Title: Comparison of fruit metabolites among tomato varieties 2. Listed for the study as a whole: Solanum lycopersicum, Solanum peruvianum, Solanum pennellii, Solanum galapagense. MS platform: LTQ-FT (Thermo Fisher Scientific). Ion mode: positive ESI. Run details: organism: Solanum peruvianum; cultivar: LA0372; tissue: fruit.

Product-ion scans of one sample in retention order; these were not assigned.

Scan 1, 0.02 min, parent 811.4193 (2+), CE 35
           #         Mass        Abund
           1     1222.493           67
           2     1166.543           55
           3     1165.473          125
           4     1164.507           62
           5     1066.567           89
           6     1065.566           49
           7      793.649           83
           8      789.074           73
           9      788.348          153
          10      737.897           51
          11      736.914         1000
          12      727.990           51
          13      723.537           46
          14      722.747          100
          15      681.050          118
          16      680.246          384
          17      666.473          103

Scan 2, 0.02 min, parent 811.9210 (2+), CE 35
           #         Mass        Abund
           1     1223.444           79
           2     1222.479           51
           3     1167.663           51
           4     1166.516          167
           5     1165.564          117
           6     1164.532           68
           7     1067.500           63
           8     1066.514           52
           9      802.741           55
          10      794.058          109
          11      788.998          303
          12      738.363           57
          13      737.506         1000
          14      736.803          551
          15      728.511           62
          16      724.044           44
          17      723.223          158
          18      681.433           96
          19      680.745          491
          20      680.084          118
          21      666.981          158
          22      666.231           67

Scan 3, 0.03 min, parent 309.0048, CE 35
           #         Mass        Abund
           1      282.100           41
           2      280.988         1000
           3      280.129          141
           4      267.029          348
           5      265.965          133
           6      246.064          140
           7      245.042          944
           8      243.996           89
           9      210.136          110
          10      209.088           87
          11      203.010          210
          12      201.994          116
          13      175.996           57
          14      174.966           55

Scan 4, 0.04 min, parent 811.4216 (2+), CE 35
           #         Mass        Abund
           1     1222.542           62
           2     1166.509           65
           3     1165.476          155
           4     1164.454           70
           5     1066.535           70
           6     1065.520           47
           7      793.691           93
           8      789.113           79
           9      788.378          175
          10      737.875           47
          11      736.986         1000
          12      736.346          145
          13      728.062           58
          14      723.480           53
          15      722.749          119
          16      680.971          150
          17      680.230          474
          18      666.382          145

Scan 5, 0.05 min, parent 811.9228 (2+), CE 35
           #         Mass        Abund
           1     1223.541           69
           2     1222.613           58
           3     1167.633           43
           4     1166.513          185
           5     1165.581          182
           6     1164.566           65
           7     1067.490           73
           8     1066.443           70
           9     1065.554           46
          10      802.526           70
          11      794.133          199
          12      789.538           72
          13      788.863          278
          14      737.566         1000
          15      736.877          736
          16      728.632           65
          17      723.201          220
          18      680.988          501
          19      680.234          296
          20      667.036          147
          21      666.167          100

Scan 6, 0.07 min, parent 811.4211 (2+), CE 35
           #         Mass        Abund
           1     1222.554           70
           2     1166.440           65
           3     1165.551          165
           4     1164.674           79
           5     1066.511           63
           6      995.311           43
           7      793.721           78
           8      788.517          197
           9      737.975           74
          10      736.982         1000
          11      736.332          116
          12      723.550           56
          13      722.776          137
          14      680.355          602
          15      666.254          114

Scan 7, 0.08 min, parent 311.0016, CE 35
           #         Mass        Abund
           1      283.016         1000
           2      282.220          158
           3      268.976          370
           4      267.947          129
           5      248.127           65
           6      247.046          575
           7      246.200          127
           8      245.072          285
           9      211.130           40
          10      210.085           65
          11      209.096           51
          12      205.126          125
          13      204.065           74
          14      203.182           78
          15      202.132           41

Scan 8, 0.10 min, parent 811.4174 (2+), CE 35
           #         Mass        Abund
           1     1222.516           71
           2     1166.386           62
           3     1165.475          170
           4     1164.496           81
           5     1066.456           77
           6     1065.414           50
           7      802.059           50
           8      793.643          109
           9      788.503          261
          10      737.456          289
          11      736.777         1000
          12      728.080           48
          13      723.474           43
          14      722.735           88
          15      680.898          186
          16      680.221          411
          17      666.527          129

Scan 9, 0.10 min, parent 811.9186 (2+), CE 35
           #         Mass        Abund
           1     1223.529           47
           2     1222.518           49
           3     1166.522          127
           4     1165.540          100
           5     1164.417           52
           6     1067.446           60
           7     1066.478           60
           8      802.536           60
           9      794.500           75
          10      793.672           53
          11      788.951          255
          12      737.470         1000
          13      736.639          324
          14      723.571           87
          15      722.898           51
          16      680.947          377
          17      680.138          211
          18      666.639          106

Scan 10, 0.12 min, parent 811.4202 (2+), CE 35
           #         Mass        Abund
           1     1222.580           57
           2     1165.582          158
           3     1164.564           63
           4     1066.500           59
           5      793.617          108
           6      788.520          156
           7      736.969         1000
           8      722.954          113
           9      680.998          113
          10      680.237          344
          11      666.223           98

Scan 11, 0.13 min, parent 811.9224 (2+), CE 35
           #         Mass        Abund
           1     1223.556           85
           2     1222.587           47
           3     1166.503          217
           4     1165.514          145
           5     1164.529           62
           6     1067.517           68
           7     1066.464           64
           8      802.642           71
           9      794.520          116
          10      793.740           67
          11      788.951          323
          12      737.970          245
          13      737.316         1000
          14      736.646          409
          15      729.015           59
          16      728.133           65
          17      723.517          208
          18      722.579           41
          19      681.487          135
          20      680.615          794
          21      667.013          195

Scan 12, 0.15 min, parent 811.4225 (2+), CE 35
           #         Mass        Abund
           1     1222.541          110
           2     1166.490           48
           3     1165.543          187
           4     1164.658           86
           5     1066.400           74
           6      793.687          115
           7      788.448          224
           8      737.469          335
           9      736.769         1000
          10      728.003           40
          11      722.910          183
          12      680.369          554
          13      666.432          179
